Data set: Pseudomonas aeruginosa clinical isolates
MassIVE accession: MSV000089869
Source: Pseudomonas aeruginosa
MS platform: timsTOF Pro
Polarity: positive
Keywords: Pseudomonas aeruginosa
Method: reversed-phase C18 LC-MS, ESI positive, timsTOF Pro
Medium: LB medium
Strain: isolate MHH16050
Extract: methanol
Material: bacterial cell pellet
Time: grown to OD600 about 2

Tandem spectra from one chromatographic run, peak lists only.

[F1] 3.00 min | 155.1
[58.8, 2]|[68.7, 2]|[68.7, 3]|[70.7, 52]|[71.7, 2]|[82.6, 13]|[85.6, 6]|[91.5, 2]|[98.5, 7]|[99.5, 5]|[108.4, 6]|[110.4, 2]|[114.3, 1]|[126.3, 1]|[127.3, 32]|[155.1, 100]|[155.1, 1]

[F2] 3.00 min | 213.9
[56.8, 7]|[56.8, 8]|[57.8, 10]|[58.8, 7]|[70.7, 65]|[72.7, 20]|[85.5, 8]|[96.5, 9]|[99.5, 54]|[110.4, 31]|[111.4, 11]|[116.3, 7]|[125.3, 57]|[127.3, 100]|[128.3, 18]|[139.2, 8]|[139.2, 13]|[144.1, 9]|[146.1, 7]|[153.1, 29]|[155.1, 86]|[165.0, 7]|[169.0, 38]|[170.0, 32]|[194.9, 11]|[196.9, 58]|[197.9, 18]|[213.9, 9]

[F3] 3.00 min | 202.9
[55.8, 12]|[56.8, 13]|[61.7, 10]|[61.8, 10]|[69.7, 13]|[70.7, 26]|[74.7, 14]|[84.6, 22]|[86.6, 25]|[89.5, 13]|[99.5, 11]|[102.4, 29]|[113.3, 13]|[116.3, 11]|[129.2, 13]|[130.2, 19]|[144.1, 6]|[156.0, 7]|[157.0, 13]|[157.1, 10]|[166.9, 4]|[167.0, 10]|[174.9, 6]|[184.9, 100]|[185.9, 31]|[202.9, 35]

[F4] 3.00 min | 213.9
[55.8, 6]|[70.7, 23]|[72.7, 17]|[82.6, 7]|[84.6, 10]|[85.6, 8]|[86.6, 7]|[99.5, 36]|[113.3, 8]|[125.3, 35]|[126.3, 6]|[127.3, 100]|[128.3, 18]|[130.3, 4]|[141.2, 6]|[143.1, 4]|[152.1, 4]|[153.1, 8]|[154.1, 3]|[155.1, 35]|[159.6, 3]|[168.0, 5]|[169.0, 17]|[169.1, 3]|[170.0, 11]|[194.9, 17]|[195.9, 3]|[196.9, 47]

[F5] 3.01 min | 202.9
[53.8, 15]|[54.8, 15]|[61.7, 10]|[71.7, 11]|[73.6, 23]|[77.6, 22]|[86.6, 70]|[89.5, 10]|[102.4, 13]|[105.4, 12]|[110.3, 14]|[113.3, 12]|[117.3, 12]|[117.3, 12]|[130.2, 29]|[133.1, 10]|[143.1, 24]|[144.1, 14]|[158.0, 11]|[158.1, 10]|[166.9, 13]|[169.0, 9]|[174.9, 16]|[175.0, 11]|[184.9, 100]|[185.9, 41]|[186.6, 10]|[202.9, 42]

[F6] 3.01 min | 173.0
[69.7, 7]|[70.7, 21]|[77.6, 23]|[81.5, 10]|[84.6, 20]|[98.5, 10]|[101.4, 9]|[104.4, 8]|[104.4, 13]|[105.4, 9]|[106.4, 11]|[107.4, 10]|[128.2, 7]|[129.2, 7]|[130.2, 7]|[131.2, 9]|[132.2, 7]|[138.2, 5]|[144.1, 8]|[146.1, 5]|[153.0, 6]|[170.9, 9]|[173.0, 100]

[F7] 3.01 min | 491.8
[60.8, 4]|[70.7, 5]|[70.7, 57]|[74.7, 9]|[84.6, 14]|[86.6, 15]|[87.6, 6]|[102.4, 19]|[120.3, 5]|[136.2, 6]|[145.1, 6]|[171.0, 4]|[173.0, 3]|[173.0, 3]|[188.9, 4]|[198.9, 4]|[200.0, 3]|[200.9, 4]|[202.9, 42]|[208.9, 4]|[216.9, 11]|[216.9, 100]|[217.9, 9]|[226.9, 6]|[304.0, 3]|[312.0, 3]|[456.4, 3]|[481.7, 4]

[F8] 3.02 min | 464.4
[55.8, 8]|[72.7, 100]|[74.7, 32]|[84.6, 32]|[85.6, 7]|[86.6, 9]|[86.6, 25]|[101.5, 21]|[104.4, 7]|[126.3, 12]|[129.2, 7]|[129.3, 9]|[130.2, 12]|[130.2, 14]|[148.1, 28]|[159.1, 16]|[175.0, 14]|[187.0, 19]|[188.0, 7]|[188.9, 12]|[216.9, 37]|[217.9, 8]|[226.8, 7]|[244.8, 22]|[246.9, 46]|[257.9, 9]|[288.0, 8]|[316.0, 11]

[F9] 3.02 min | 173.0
[51.8, 10]|[56.8, 9]|[70.7, 13]|[74.7, 9]|[77.6, 19]|[84.6, 7]|[84.6, 13]|[85.5, 13]|[86.6, 13]|[87.6, 9]|[88.5, 7]|[105.4, 9]|[126.8, 9]|[128.0, 3]|[128.2, 8]|[130.2, 8]|[131.2, 13]|[144.1, 6]|[145.1, 6]|[146.1, 7]|[158.1, 4]|[173.0, 7]|[173.0, 100]

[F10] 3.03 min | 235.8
[56.8, 17]|[60.8, 15]|[70.7, 99]|[72.7, 54]|[84.6, 15]|[84.6, 100]|[86.6, 30]|[88.5, 15]|[110.4, 44]|[116.3, 14]|[124.3, 16]|[129.3, 18]|[130.2, 28]|[146.1, 18]|[151.9, 9]|[153.0, 23]|[158.1, 11]|[161.1, 13]|[162.1, 30]|[166.9, 8]|[173.0, 10]|[178.0, 11]|[184.9, 11]|[186.5, 25]|[198.7, 23]|[206.9, 9]|[212.7, 16]|[216.9, 9]

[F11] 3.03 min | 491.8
[61.8, 10]|[70.7, 100]|[74.7, 35]|[84.6, 45]|[86.6, 39]|[87.6, 15]|[88.5, 12]|[102.4, 13]|[130.2, 10]|[157.1, 21]|[169.0, 11]|[170.9, 9]|[171.0, 10]|[171.0, 11]|[183.0, 10]|[202.9, 65]|[216.9, 29]|[216.9, 80]|[217.9, 11]|[226.8, 15]|[227.9, 9]|[228.9, 14]|[243.8, 9]|[244.8, 14]|[273.9, 12]|[274.9, 13]|[287.9, 11]|[377.4, 11]

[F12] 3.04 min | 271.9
[55.8, 9]|[56.8, 9]|[70.7, 100]|[71.7, 7]|[72.7, 14]|[73.6, 10]|[84.6, 11]|[86.6, 7]|[93.5, 9]|[105.3, 7]|[110.4, 7]|[111.4, 7]|[120.3, 8]|[129.3, 10]|[131.2, 8]|[137.1, 7]|[137.2, 9]|[139.1, 6]|[141.1, 7]|[155.1, 8]|[173.0, 83]|[182.9, 7]|[182.9, 7]|[184.9, 8]|[193.9, 14]|[194.8, 7]|[203.9, 7]|[206.4, 8]

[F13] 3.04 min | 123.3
[53.8, 9]|[57.8, 10]|[73.6, 7]|[78.6, 49]|[79.6, 9]|[80.6, 41]|[105.4, 10]|[106.4, 8]|[123.3, 100]

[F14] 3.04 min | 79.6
[47.8, 6]|[61.7, 2]|[61.8, 12]|[62.8, 6]|[63.7, 6]|[64.7, 100]|[79.6, 2]|[79.6, 50]

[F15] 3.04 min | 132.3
[69.7, 10]|[72.7, 3]|[73.7, 5]|[77.6, 4]|[86.6, 100]|[87.6, 14]|[87.6, 3]|[87.6, 2]|[91.5, 4]|[95.5, 4]|[119.2, 4]

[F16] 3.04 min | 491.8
[70.7, 90]|[71.7, 22]|[74.7, 9]|[84.6, 7]|[86.6, 43]|[87.6, 8]|[102.4, 16]|[102.5, 6]|[113.4, 7]|[116.3, 6]|[128.3, 7]|[140.2, 7]|[142.1, 6]|[145.1, 14]|[171.0, 11]|[198.9, 12]|[202.9, 100]|[210.9, 7]|[216.9, 7]|[216.9, 58]|[226.8, 12]|[226.9, 7]|[242.9, 7]|[243.8, 11]|[261.9, 7]|[269.9, 8]|[329.1, 6]|[359.2, 8]

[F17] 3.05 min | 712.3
[70.7, 40]|[83.6, 14]|[84.6, 87]|[84.6, 16]|[87.6, 100]|[88.5, 25]|[102.4, 44]|[121.3, 18]|[122.3, 17]|[128.3, 15]|[130.2, 27]|[137.2, 23]|[163.0, 14]|[186.9, 20]|[202.9, 15]|[227.9, 15]|[258.8, 21]|[301.0, 30]|[373.4, 23]|[385.5, 17]|[431.0, 19]|[463.4, 18]|[478.9, 18]|[479.0, 15]|[522.2, 19]|[561.9, 15]|[694.9, 19]|[712.3, 24]

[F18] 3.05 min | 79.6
[47.8, 6]|[61.8, 11]|[62.8, 2]|[63.7, 4]|[64.7, 100]|[79.6, 5]|[79.6, 58]

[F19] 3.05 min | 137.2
[65.7, 12]|[65.7, 11]|[66.7, 11]|[77.6, 5]|[91.5, 32]|[103.4, 7]|[110.4, 23]|[120.3, 9]|[120.3, 27]|[120.3, 11]|[121.3, 9]|[137.2, 100]

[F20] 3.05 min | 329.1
[56.8, 5]|[70.7, 100]|[72.7, 47]|[73.7, 5]|[84.6, 14]|[84.6, 8]|[86.6, 7]|[90.5, 5]|[98.5, 6]|[102.4, 7]|[111.4, 5]|[130.2, 6]|[133.2, 24]|[135.2, 7]|[136.2, 5]|[153.1, 6]|[155.1, 16]|[158.0, 5]|[169.1, 8]|[203.3, 6]|[211.9, 5]|[212.9, 16]|[214.9, 8]|[220.8, 5]|[225.9, 5]|[229.9, 67]|[230.9, 6]|[247.2, 6]

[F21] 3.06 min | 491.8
[55.8, 14]|[60.8, 16]|[70.7, 85]|[71.7, 23]|[74.7, 10]|[84.6, 51]|[86.6, 27]|[102.4, 52]|[110.4, 10]|[133.2, 15]|[140.1, 11]|[145.1, 12]|[152.1, 10]|[169.0, 24]|[181.9, 10]|[183.0, 13]|[202.9, 83]|[204.9, 16]|[216.9, 39]|[216.9, 100]|[217.9, 11]|[226.8, 14]|[243.8, 19]|[263.4, 11]|[269.9, 10]|[371.4, 12]|[409.2, 12]|[457.8, 11]

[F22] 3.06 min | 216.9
[55.8, 16]|[70.7, 4]|[72.7, 100]|[73.7, 19]|[84.6, 13]|[84.6, 9]|[86.6, 13]|[87.6, 4]|[97.5, 3]|[98.4, 4]|[102.4, 4]|[114.4, 4]|[118.3, 6]|[127.3, 4]|[129.3, 3]|[130.2, 7]|[143.1, 4]|[147.2, 4]|[152.1, 5]|[153.0, 9]|[156.1, 4]|[158.1, 2]|[169.0, 2]|[172.1, 4]|[186.8, 3]|[203.9, 4]

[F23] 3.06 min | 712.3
[58.8, 17]|[70.7, 25]|[84.6, 50]|[87.6, 100]|[88.5, 19]|[102.4, 71]|[112.4, 19]|[113.4, 28]|[130.2, 23]|[143.1, 17]|[159.1, 67]|[186.9, 47]|[215.9, 26]|[230.9, 17]|[240.8, 18]|[243.8, 25]|[258.8, 17]|[276.9, 18]|[282.9, 32]|[300.9, 20]|[345.2, 16]|[373.4, 20]|[384.5, 18]|[402.7, 26]|[431.0, 29]|[543.6, 19]|[611.9, 15]|[712.3, 22]

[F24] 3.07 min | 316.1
[69.7, 7]|[70.7, 100]|[72.7, 19]|[82.6, 4]|[84.6, 24]|[84.6, 7]|[86.6, 13]|[90.5, 4]|[102.4, 5]|[111.4, 4]|[114.3, 4]|[119.3, 5]|[129.3, 5]|[130.3, 4]|[137.2, 5]|[138.2, 4]|[147.1, 6]|[157.1, 6]|[164.9, 4]|[169.1, 11]|[170.1, 4]|[177.0, 4]|[183.0, 38]|[184.0, 7]|[220.9, 5]|[227.9, 5]|[228.8, 7]|[241.9, 5]

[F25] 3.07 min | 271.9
[55.8, 14]|[56.7, 5]|[56.8, 8]|[57.7, 6]|[69.7, 6]|[70.7, 100]|[72.7, 15]|[84.6, 10]|[102.4, 6]|[112.4, 11]|[125.3, 6]|[130.2, 6]|[131.1, 6]|[137.2, 17]|[137.2, 7]|[155.1, 12]|[156.1, 6]|[158.0, 8]|[173.0, 81]|[174.0, 6]|[182.0, 6]|[187.9, 7]|[191.0, 8]|[193.9, 9]|[195.9, 6]|[196.9, 7]|[242.8, 6]|[248.8, 6]

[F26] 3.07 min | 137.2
[55.8, 7]|[59.7, 8]|[63.7, 7]|[65.7, 6]|[65.7, 11]|[91.5, 32]|[92.5, 7]|[101.4, 5]|[107.3, 7]|[110.4, 32]|[116.3, 6]|[119.3, 8]|[119.3, 6]|[120.3, 11]|[121.3, 9]|[137.2, 100]

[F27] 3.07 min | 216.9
[55.8, 25]|[56.8, 7]|[56.8, 3]|[57.8, 3]|[69.7, 5]|[72.7, 100]|[73.7, 7]|[84.6, 15]|[86.6, 11]|[93.5, 2]|[100.5, 3]|[102.4, 3]|[118.3, 6]|[130.2, 4]|[130.2, 3]|[141.2, 3]|[154.1, 2]|[206.8, 2]

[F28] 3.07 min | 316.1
[57.8, 4]|[69.7, 3]|[70.7, 100]|[72.7, 12]|[84.6, 19]|[84.6, 9]|[86.6, 14]|[90.5, 3]|[97.5, 3]|[110.4, 5]|[112.4, 5]|[116.3, 3]|[130.2, 17]|[136.2, 4]|[137.2, 3]|[143.2, 10]|[147.1, 5]|[156.1, 3]|[169.1, 6]|[170.1, 3]|[171.0, 4]|[183.0, 14]|[184.0, 6]|[199.9, 3]|[200.9, 4]|[210.9, 4]|[251.8, 3]|[252.3, 3]

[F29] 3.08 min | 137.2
[51.8, 8]|[59.3, 9]|[65.7, 7]|[68.1, 7]|[68.7, 8]|[77.6, 10]|[82.6, 19]|[91.5, 12]|[92.5, 9]|[94.5, 10]|[110.4, 22]|[116.2, 10]|[119.3, 21]|[120.3, 21]|[121.3, 12]|[121.3, 7]|[137.2, 100]

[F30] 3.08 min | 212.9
[55.8, 4]|[70.7, 72]|[72.7, 14]|[82.6, 8]|[85.6, 19]|[96.5, 4]|[98.4, 4]|[99.5, 16]|[110.4, 5]|[113.9, 4]|[125.2, 5]|[125.3, 100]|[125.7, 4]|[126.3, 5]|[127.3, 76]|[137.2, 6]|[141.2, 7]|[149.0, 4]|[153.0, 4]|[153.1, 25]|[155.1, 16]|[169.0, 6]|[170.0, 11]|[194.9, 28]|[196.9, 18]|[197.9, 9]|[212.9, 13]|[212.9, 17]

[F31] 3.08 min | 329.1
[70.7, 100]|[71.7, 6]|[72.7, 36]|[74.7, 7]|[84.6, 22]|[86.5, 4]|[110.4, 5]|[114.3, 6]|[126.3, 6]|[129.3, 6]|[130.2, 8]|[133.2, 6]|[135.2, 4]|[146.1, 6]|[148.1, 5]|[155.1, 21]|[169.1, 5]|[176.0, 5]|[180.9, 5]|[181.0, 5]|[193.9, 4]|[195.9, 5]|[209.9, 5]|[212.9, 14]|[218.9, 4]|[229.9, 54]|[230.9, 13]|[265.9, 6]

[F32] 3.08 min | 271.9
[55.8, 22]|[56.8, 7]|[57.8, 16]|[69.7, 7]|[70.7, 100]|[71.7, 8]|[72.7, 48]|[76.7, 8]|[81.6, 7]|[84.6, 18]|[84.6, 23]|[86.6, 8]|[101.3, 8]|[110.4, 7]|[111.4, 11]|[114.4, 7]|[138.2, 5]|[150.1, 8]|[156.1, 6]|[173.0, 76]|[174.0, 6]|[181.0, 6]|[194.9, 5]|[209.9, 5]|[210.8, 7]|[217.9, 7]|[225.9, 8]|[230.8, 4]

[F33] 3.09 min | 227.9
[55.8, 15]|[69.7, 14]|[70.7, 100]|[72.7, 13]|[83.6, 8]|[84.6, 34]|[84.6, 34]|[85.6, 13]|[86.6, 36]|[99.5, 13]|[110.4, 34]|[112.4, 14]|[127.3, 24]|[129.3, 20]|[130.3, 8]|[138.2, 9]|[147.2, 18]|[148.2, 4]|[155.1, 8]|[156.1, 9]|[163.9, 3]|[166.1, 5]|[183.0, 36]|[184.8, 4]|[210.9, 65]|[211.9, 10]|[225.9, 5]|[227.9, 26]

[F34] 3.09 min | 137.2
[55.8, 9]|[65.7, 5]|[89.5, 7]|[91.5, 9]|[91.5, 8]|[92.5, 9]|[94.5, 14]|[98.4, 5]|[103.4, 7]|[107.3, 9]|[107.4, 7]|[110.4, 10]|[119.3, 9]|[120.3, 27]|[128.2, 6]|[137.2, 100]

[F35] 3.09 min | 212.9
[55.8, 4]|[70.7, 52]|[71.7, 4]|[72.7, 10]|[85.6, 28]|[86.6, 4]|[88.5, 5]|[99.5, 12]|[103.4, 4]|[112.3, 5]|[125.3, 100]|[126.3, 5]|[127.3, 52]|[129.3, 5]|[143.6, 4]|[151.0, 4]|[153.0, 4]|[153.1, 28]|[155.1, 10]|[156.1, 4]|[168.0, 4]|[169.0, 13]|[170.0, 7]|[194.9, 42]|[196.9, 10]|[197.9, 8]|[212.9, 5]|[212.9, 36]

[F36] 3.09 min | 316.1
[57.8, 4]|[68.7, 3]|[69.7, 3]|[70.7, 100]|[71.7, 4]|[72.7, 19]|[84.6, 5]|[86.6, 18]|[88.5, 4]|[98.5, 4]|[98.5, 4]|[101.5, 4]|[112.4, 4]|[130.2, 10]|[130.3, 5]|[135.2, 3]|[137.2, 4]|[147.1, 10]|[155.1, 3]|[156.1, 3]|[157.1, 7]|[169.1, 7]|[176.9, 3]|[183.0, 42]|[199.9, 6]|[200.9, 4]|[210.9, 5]|[218.9, 4]

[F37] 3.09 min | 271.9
[55.8, 6]|[56.8, 10]|[68.7, 7]|[70.6, 6]|[70.7, 14]|[70.7, 64]|[72.7, 44]|[84.6, 7]|[85.6, 7]|[93.5, 6]|[96.5, 7]|[98.5, 8]|[98.5, 7]|[129.3, 7]|[130.1, 6]|[130.2, 8]|[137.2, 12]|[142.1, 6]|[152.1, 7]|[153.1, 6]|[158.0, 8]|[161.1, 7]|[166.1, 7]|[171.5, 7]|[173.0, 100]|[227.9, 7]|[233.8, 5]|[252.9, 5]

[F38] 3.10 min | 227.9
[55.8, 13]|[56.8, 10]|[69.7, 9]|[70.7, 78]|[72.7, 40]|[83.6, 9]|[84.6, 23]|[84.6, 30]|[85.6, 32]|[86.6, 75]|[98.5, 13]|[110.4, 26]|[112.4, 24]|[127.3, 50]|[129.3, 16]|[130.3, 10]|[138.1, 4]|[147.2, 13]|[149.1, 4]|[155.1, 7]|[156.1, 32]|[165.1, 4]|[170.0, 3]|[171.0, 8]|[183.0, 25]|[210.9, 100]|[211.9, 14]|[227.9, 20]

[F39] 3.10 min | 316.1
[68.7, 4]|[69.7, 5]|[70.7, 100]|[71.7, 15]|[72.7, 21]|[73.7, 3]|[84.6, 12]|[85.6, 3]|[86.6, 9]|[97.5, 7]|[99.5, 4]|[110.3, 4]|[110.4, 8]|[119.2, 3]|[130.2, 7]|[142.2, 3]|[143.2, 8]|[147.1, 9]|[152.1, 3]|[155.1, 4]|[157.1, 3]|[169.1, 4]|[170.1, 4]|[183.0, 25]|[184.0, 6]|[218.9, 4]|[251.9, 3]|[279.9, 3]

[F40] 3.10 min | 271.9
[55.8, 6]|[57.8, 9]|[68.7, 6]|[70.7, 100]|[72.7, 37]|[72.7, 9]|[73.7, 6]|[77.6, 5]|[82.6, 6]|[84.6, 9]|[84.6, 7]|[126.2, 11]|[128.2, 7]|[130.2, 7]|[139.2, 5]|[148.1, 5]|[155.1, 5]|[169.1, 10]|[173.0, 74]|[174.0, 6]|[193.9, 5]|[196.9, 10]|[223.9, 7]|[234.7, 5]|[242.7, 5]|[248.9, 5]|[254.7, 5]|[272.0, 5]

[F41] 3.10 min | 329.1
[70.7, 88]|[72.7, 13]|[84.6, 19]|[84.6, 13]|[86.6, 8]|[88.5, 7]|[95.5, 11]|[99.4, 10]|[101.5, 7]|[102.4, 10]|[122.3, 7]|[128.3, 7]|[129.3, 14]|[133.2, 7]|[136.2, 9]|[155.1, 16]|[156.1, 7]|[179.0, 8]|[182.9, 7]|[184.0, 7]|[185.0, 9]|[186.0, 7]|[210.8, 7]|[212.9, 25]|[229.9, 100]|[230.9, 14]|[238.8, 10]|[242.3, 8]

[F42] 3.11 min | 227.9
[55.8, 8]|[68.7, 13]|[69.7, 17]|[70.7, 83]|[72.7, 30]|[84.6, 26]|[84.6, 58]|[85.6, 21]|[86.6, 61]|[98.5, 9]|[110.4, 65]|[112.4, 30]|[127.3, 59]|[129.3, 29]|[130.3, 9]|[142.1, 8]|[143.2, 8]|[147.2, 28]|[151.1, 7]|[156.1, 30]|[165.1, 5]|[172.0, 7]|[183.0, 33]|[184.0, 6]|[210.9, 100]|[210.9, 6]|[211.9, 9]|[227.9, 29]

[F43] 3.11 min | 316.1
[55.8, 3]|[56.8, 3]|[70.7, 100]|[71.7, 4]|[72.7, 3]|[76.6, 2]|[84.6, 9]|[86.6, 38]|[91.5, 2]|[97.5, 2]|[99.4, 3]|[101.5, 3]|[114.4, 3]|[124.3, 3]|[130.2, 9]|[139.1, 3]|[143.2, 5]|[147.1, 4]|[151.1, 2]|[169.1, 7]|[183.0, 19]|[184.0, 6]|[185.0, 2]|[188.9, 2]|[200.9, 4]|[210.9, 5]|[218.9, 4]|[316.1, 2]

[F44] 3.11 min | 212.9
[55.8, 13]|[70.7, 74]|[72.7, 9]|[84.6, 7]|[87.6, 7]|[99.5, 6]|[120.3, 7]|[121.2, 9]|[125.3, 100]|[126.3, 10]|[127.2, 6]|[127.3, 59]|[139.2, 6]|[144.2, 9]|[149.1, 8]|[151.0, 5]|[153.1, 15]|[154.1, 13]|[155.1, 10]|[166.0, 6]|[167.0, 6]|[169.0, 28]|[170.0, 21]|[194.9, 52]|[195.9, 6]|[196.9, 13]|[197.9, 11]|[212.9, 36]

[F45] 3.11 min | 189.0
[56.8, 8]|[69.7, 7]|[70.7, 8]|[84.6, 28]|[85.6, 8]|[86.6, 62]|[91.5, 11]|[105.4, 6]|[106.4, 6]|[115.3, 19]|[118.3, 12]|[119.8, 7]|[127.2, 7]|[128.2, 8]|[130.2, 10]|[142.2, 10]|[143.1, 5]|[143.2, 14]|[144.1, 7]|[145.2, 6]|[153.0, 8]|[156.1, 9]|[169.0, 24]|[171.0, 6]|[171.0, 79]|[172.0, 14]|[188.9, 100]|[189.0, 7]

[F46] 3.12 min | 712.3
[70.7, 54]|[84.6, 82]|[87.6, 85]|[88.5, 19]|[102.4, 74]|[113.4, 23]|[130.2, 36]|[141.2, 55]|[148.1, 35]|[152.1, 19]|[159.1, 100]|[171.0, 22]|[186.9, 90]|[194.9, 24]|[215.9, 19]|[225.8, 21]|[243.8, 87]|[272.9, 21]|[276.9, 43]|[300.9, 56]|[413.7, 40]|[430.9, 30]|[497.8, 20]|[526.3, 19]|[561.9, 24]|[676.4, 20]|[694.9, 22]|[712.3, 62]

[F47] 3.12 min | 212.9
[52.8, 10]|[70.7, 100]|[72.7, 20]|[75.6, 11]|[78.6, 8]|[80.6, 13]|[82.6, 18]|[84.6, 17]|[84.6, 20]|[85.6, 26]|[95.5, 14]|[99.5, 29]|[117.3, 16]|[125.3, 65]|[126.3, 14]|[127.3, 15]|[133.1, 4]|[141.1, 6]|[151.1, 9]|[153.0, 4]|[168.0, 15]|[169.0, 6]|[170.0, 33]|[171.0, 8]|[172.0, 6]|[197.9, 7]|[198.9, 4]|[212.9, 4]

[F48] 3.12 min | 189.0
[70.7, 11]|[72.7, 11]|[74.7, 9]|[75.6, 9]|[77.6, 9]|[84.6, 9]|[86.6, 62]|[87.6, 10]|[91.5, 12]|[92.5, 9]|[97.5, 8]|[103.4, 10]|[116.3, 17]|[116.3, 10]|[118.3, 11]|[128.2, 12]|[144.2, 12]|[150.1, 10]|[153.0, 8]|[154.1, 8]|[154.1, 11]|[167.0, 4]|[168.0, 7]|[169.0, 7]|[170.0, 7]|[171.0, 44]|[185.0, 7]|[189.0, 100]

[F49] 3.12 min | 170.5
[52.8, 8]|[55.8, 10]|[56.8, 52]|[63.7, 11]|[69.7, 9]|[69.7, 12]|[69.7, 15]|[70.7, 22]|[81.6, 31]|[82.6, 28]|[83.6, 100]|[84.6, 11]|[85.5, 12]|[93.5, 45]|[110.4, 83]|[115.3, 11]|[144.1, 12]|[154.1, 8]|[158.1, 8]

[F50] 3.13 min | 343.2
[70.7, 88]|[71.7, 2]|[72.7, 15]|[73.7, 3]|[84.6, 6]|[84.6, 4]|[86.6, 3]|[98.5, 2]|[101.5, 2]|[126.3, 4]|[129.3, 3]|[130.2, 18]|[130.3, 2]|[132.3, 3]|[147.1, 32]|[148.1, 3]|[169.1, 13]|[170.1, 2]|[196.9, 10]|[197.9, 2]|[226.9, 7]|[243.9, 100]|[244.9, 8]|[343.2, 4]

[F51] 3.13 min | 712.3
[70.7, 58]|[84.6, 55]|[87.6, 100]|[88.5, 17]|[102.4, 47]|[113.4, 18]|[129.2, 16]|[141.2, 31]|[142.1, 21]|[148.1, 21]|[159.1, 49]|[160.1, 26]|[180.9, 24]|[186.9, 54]|[226.8, 17]|[243.8, 56]|[258.8, 30]|[269.9, 16]|[300.9, 44]|[356.2, 17]|[399.6, 20]|[431.0, 51]|[522.2, 21]|[534.4, 15]|[543.6, 19]|[561.9, 40]|[694.9, 26]|[712.3, 20]
